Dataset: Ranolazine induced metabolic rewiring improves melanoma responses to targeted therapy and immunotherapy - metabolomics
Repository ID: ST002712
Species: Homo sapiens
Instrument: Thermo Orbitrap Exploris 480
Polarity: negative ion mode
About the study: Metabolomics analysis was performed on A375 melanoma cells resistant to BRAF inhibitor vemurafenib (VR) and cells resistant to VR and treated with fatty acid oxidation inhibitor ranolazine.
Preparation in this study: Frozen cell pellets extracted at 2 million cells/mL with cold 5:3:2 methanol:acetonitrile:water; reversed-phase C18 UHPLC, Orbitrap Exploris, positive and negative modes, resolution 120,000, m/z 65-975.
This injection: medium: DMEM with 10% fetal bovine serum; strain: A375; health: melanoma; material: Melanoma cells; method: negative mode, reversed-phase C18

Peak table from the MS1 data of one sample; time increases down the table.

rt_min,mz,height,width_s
3.82,343.213,4.8e4,2
3.82,171.958,2.5e5,5
3.82,176.949,2.2e5,2
3.82,514.673,1.9e5,2
3.82,275.054,1.1e5,4
3.82,165.019,7.0e4,8
3.82,285.207,6.5e4,2
3.83,89.024,6.2e5,9
3.83,98.972,1.9e5,4
3.83,96.976,1.1e5,3
3.83,213.150,1.1e5,2
3.83,238.912,6.4e4,2
3.83,236.916,5.3e4,2
3.83,114.936,4.5e5,10
3.83,119.035,1.7e5,18
3.83,240.077,7.5e4,16
3.83,311.169,5.9e4,3
3.83,149.945,5.3e4,6
3.84,143.108,2.1e5,39
3.84,313.239,5.2e4,2
3.84,129.019,1.0e5,19
3.84,118.927,8.2e4,4
3.84,205.072,5.0e4,6
3.85,88.988,1.4e5,10
3.85,103.004,1.3e5,12
3.85,106.041,2.2e5,1
3.86,368.977,5.7e4,10
3.86,173.046,3.0e5,10
3.86,222.937,5.3e4,18
3.87,130.931,7.8e4,8
3.87,174.947,6.9e4,6
3.87,136.892,2.9e5,11
3.87,255.197,5.1e4,2
3.87,171.139,2.7e5,20
3.88,178.973,1.2e5,24
3.88,282.958,1.1e5,16
3.89,135.895,1.1e5,11
3.89,260.976,6.9e4,15
3.89,78.959,1.4e5,10
3.89,364.961,5.8e4,12
3.90,94.981,4.2e5,5
3.90,132.900,5.1e4,8
3.90,196.910,5.1e4,16
3.91,192.911,1.8e5,22
3.91,176.895,7.6e4,20
3.92,156.921,5.3e4,18
3.92,196.904,5.2e4,12
3.92,195.906,5.2e5,6
3.92,304.940,6.0e4,19
3.92,157.123,6.5e5,2
3.93,118.927,1.0e5,18
3.93,262.929,4.8e4,12
3.94,117.929,3.8e5,8
3.94,65.015,2.5e5,7
3.95,113.024,8.8e4,13
3.96,114.934,1.8e5,24
3.96,157.123,6.6e5,2
3.96,96.970,7.3e5,2
3.96,195.906,5.1e5,3
3.96,117.929,3.9e5,3
3.96,417.156,1.3e5,25
3.96,113.024,8.9e4,4
3.97,121.030,2.1e5,2
3.98,272.883,4.0e5,21
3.98,273.883,8.3e4,20
3.98,161.100,7.7e4,14
3.99,96.970,7.2e5,3
3.99,220.914,8.0e4,20
3.99,101.024,3.0e5,18
4.00,134.895,6.2e5,2
4.00,94.981,5.2e5,21
4.00,85.029,8.4e4,3
4.00,176.936,5.1e4,15
4.00,76.970,4.8e4,20
4.01,195.906,4.6e5,3
4.01,221.121,2.6e5,11
4.01,157.123,7.0e5,2
4.01,78.959,1.2e5,14
4.01,216.854,6.8e4,13
4.04,227.401,5.4e4,2
4.05,127.040,9.7e4,32
4.05,96.970,6.9e5,24
4.06,195.906,4.2e5,5
4.06,121.030,2.2e5,4
4.06,89.024,4.6e5,5
4.07,74.025,2.1e5,14
4.07,101.024,3.3e5,4
4.07,113.024,1.0e5,4
4.07,85.029,7.4e4,2
4.08,115.040,2.3e5,19
4.08,117.929,3.0e5,4
4.09,121.030,2.1e5,1
4.10,115.051,2.1e5,14
4.11,106.041,5.3e5,12
4.12,85.029,6.5e4,2
4.12,376.907,1.0e5,9
4.13,310.935,1.4e5,10
4.13,117.929,2.8e5,3
4.13,121.030,2.4e5,4
4.13,270.942,1.8e5,9
4.13,228.932,1.0e5,10
4.13,227.401,6.6e4,4
4.13,474.941,5.7e4,7
4.13,164.978,4.9e4,8
4.14,99.006,6.6e5,9
4.14,204.971,3.5e5,9
4.14,181.009,3.4e5,7
4.14,84.991,1.8e5,10
4.14,100.986,1.5e5,21
4.14,223.020,1.2e5,6
4.14,328.984,7.7e4,8
4.14,85.029,7.4e4,2
4.14,263.013,6.3e4,5
4.14,416.899,6.2e4,8
4.14,246.981,2.9e5,7
4.14,166.994,1.7e5,6
4.14,286.974,1.7e5,9
4.14,232.966,1.4e5,7
4.14,392.938,1.0e5,7
4.14,182.989,7.5e4,9
4.14,272.958,7.1e4,6
4.14,188.939,6.1e4,8
4.14,314.969,5.8e4,6
4.14,334.896,4.9e4,6
4.14,352.946,1.4e5,9
4.14,368.977,8.5e4,6
4.14,434.949,7.7e4,8
4.14,498.902,5.8e4,5
4.14,482.871,5.4e4,6
4.15,176.984,1.6e5,11
4.15,458.910,8.0e4,8
4.15,157.123,7.3e5,8
4.15,195.906,4.0e5,5
4.15,190.955,6.7e4,7
4.15,338.930,5.0e4,7
4.16,162.960,1.3e5,8
4.16,115.051,2.1e5,3
4.17,109.041,2.4e5,5
4.17,129.019,6.9e4,1
4.17,85.029,6.0e4,1
4.17,156.895,2.6e5,12
4.18,121.030,2.0e5,1
4.18,141.019,6.9e4,2
4.19,117.929,2.4e5,1
4.19,115.051,2.4e5,1
4.19,129.019,6.7e4,2
4.20,115.051,2.3e5,2
4.20,109.041,1.9e5,1
4.20,158.893,1.8e5,38
4.21,89.024,5.3e5,19
4.21,101.024,3.4e5,6
4.21,113.024,9.3e4,11
4.21,117.929,2.4e5,6
4.21,227.398,5.3e4,3
4.23,160.893,3.1e5,40
4.23,97.041,2.2e5,14
4.23,91.030,1.2e5,11
4.23,159.894,3.0e5,32
4.23,156.895,2.5e5,2
4.23,161.894,1.8e5,41
4.24,162.893,4.4e5,16
4.26,68.014,2.7e5,8
4.26,115.051,2.3e5,4
4.27,157.123,6.6e5,8
4.29,115.051,2.4e5,2
4.30,162.893,4.3e5,2
4.30,164.896,2.0e5,39
4.30,148.052,4.9e4,14
4.31,113.024,9.9e4,2
4.32,115.040,2.2e5,1
4.32,129.056,1.8e5,1
4.32,86.025,1.7e5,17
4.33,94.981,3.9e5,6
4.35,117.929,2.1e5,4
4.35,162.893,4.2e5,3
4.35,106.041,2.9e5,14
4.35,156.895,2.5e5,3
4.35,240.871,2.2e5,28
4.35,97.041,2.2e5,2
4.35,129.056,2.1e5,2
4.35,86.025,2.0e5,1
4.35,87.009,1.9e5,23
4.35,238.870,1.6e5,43
4.35,91.030,1.0e5,22
4.35,239.871,8.5e4,47
4.35,129.019,7.3e4,16
4.36,234.872,1.4e5,36
4.37,68.014,3.6e5,6
4.37,109.041,2.5e5,31
4.37,99.020,1.5e5,20
4.37,113.024,9.9e4,4
4.37,242.873,8.5e4,45
4.37,236.870,8.2e4,42
4.37,156.895,2.2e5,3
4.37,269.861,4.9e4,28
4.40,68.014,3.1e5,3
4.41,94.981,4.0e5,27
4.41,129.056,2.2e5,2
4.41,127.040,7.7e4,2
4.41,272.861,7.4e4,38
4.42,157.123,6.5e5,2
4.42,117.929,1.9e5,3
4.42,270.860,5.5e4,33
4.42,134.895,2.4e5,24
4.43,115.051,2.9e5,10
4.43,121.030,2.5e5,18
4.44,97.041,2.1e5,2
4.44,113.024,9.3e4,1
4.44,96.970,3.8e5,2
4.44,101.024,3.5e5,12
4.45,89.024,4.9e5,8
4.45,68.014,3.1e5,8
4.45,86.025,2.0e5,6
4.46,157.123,6.7e5,2
4.47,129.019,6.4e4,2
4.48,101.024,2.8e5,1
4.50,157.123,6.7e5,3
4.51,115.051,3.0e5,4
4.51,96.970,3.4e5,5
4.51,101.024,3.3e5,2
4.51,129.019,5.1e4,2
4.53,127.040,8.1e4,3
4.55,157.123,6.8e5,2
4.55,129.019,6.4e4,10
4.55,101.024,3.3e5,4
4.55,129.056,2.1e5,9
4.55,99.020,1.4e5,2
4.56,115.051,2.8e5,2
4.57,68.014,3.2e5,2
4.58,159.894,1.9e5,16
4.61,127.040,7.5e4,4
4.61,113.024,1.0e5,11
4.62,68.014,3.2e5,5
4.62,121.030,2.4e5,12
4.62,99.020,1.5e5,2
4.63,101.024,3.3e5,7
4.64,96.970,3.2e5,3
4.65,87.009,2.3e5,23
4.65,143.108,2.1e5,19
4.66,99.020,1.8e5,2
4.66,127.040,8.3e4,5
4.68,157.123,6.7e5,7
4.68,96.970,3.0e5,3
4.69,74.025,3.6e5,39
4.69,72.009,1.3e5,29
4.70,86.025,2.2e5,15
4.71,91.030,5.6e4,1
4.72,68.014,3.5e5,11
4.72,98.025,2.9e5,33
4.72,85.004,1.2e5,22
4.72,85.030,1.0e5,34
4.72,127.040,8.4e4,2
4.72,121.030,2.2e5,2
4.73,96.970,2.8e5,2
4.73,117.929,1.5e5,2
4.73,129.056,2.0e5,2
4.74,113.024,8.4e4,2
4.75,86.025,2.1e5,2
4.75,99.020,1.5e5,8
4.76,127.040,8.1e4,2
4.76,157.123,6.8e5,11
4.77,129.056,2.1e5,2
4.77,98.025,2.8e5,4
4.78,143.108,2.0e5,3
4.79,74.025,3.5e5,5
4.79,75.009,4.0e5,29
4.79,121.030,2.4e5,5
4.79,86.025,2.1e5,2
4.79,97.041,1.9e5,5
4.79,127.040,7.6e4,2
4.80,113.036,1.5e5,36
4.81,127.040,8.2e4,1
4.82,143.108,1.8e5,2
4.82,101.061,1.3e5,47
4.82,117.929,1.6e5,7
4.83,127.040,8.1e4,1
4.84,97.041,1.8e5,4
4.85,74.025,3.8e5,9
4.85,129.056,2.0e5,5
4.85,159.894,1.2e5,8
4.86,101.061,1.2e5,3
4.86,127.040,7.5e4,2
4.87,75.009,3.9e5,1
4.88,141.017,5.8e5,1
4.88,101.024,3.3e5,14
4.88,98.025,2.9e5,11
4.88,115.076,1.5e5,62
4.88,113.024,9.2e4,2
4.89,121.030,2.4e5,5
4.89,99.020,1.6e5,3
4.89,85.004,1.4e5,12
4.89,86.025,2.3e5,10
4.89,129.056,2.2e5,2
4.90,127.040,7.9e4,3
4.93,113.024,8.4e4,2
4.93,143.108,2.1e5,5
4.94,96.970,2.5e5,4
4.94,127.040,8.2e4,2
4.94,109.041,1.4e5,2
4.95,157.123,6.6e5,4
4.95,99.020,1.6e5,2
4.95,75.009,4.3e5,6
4.96,134.895,3.3e5,9
4.96,129.056,2.3e5,5
4.96,97.041,2.1e5,4
4.96,117.929,1.8e5,3
4.96,113.036,1.6e5,7
4.96,72.009,1.3e5,15
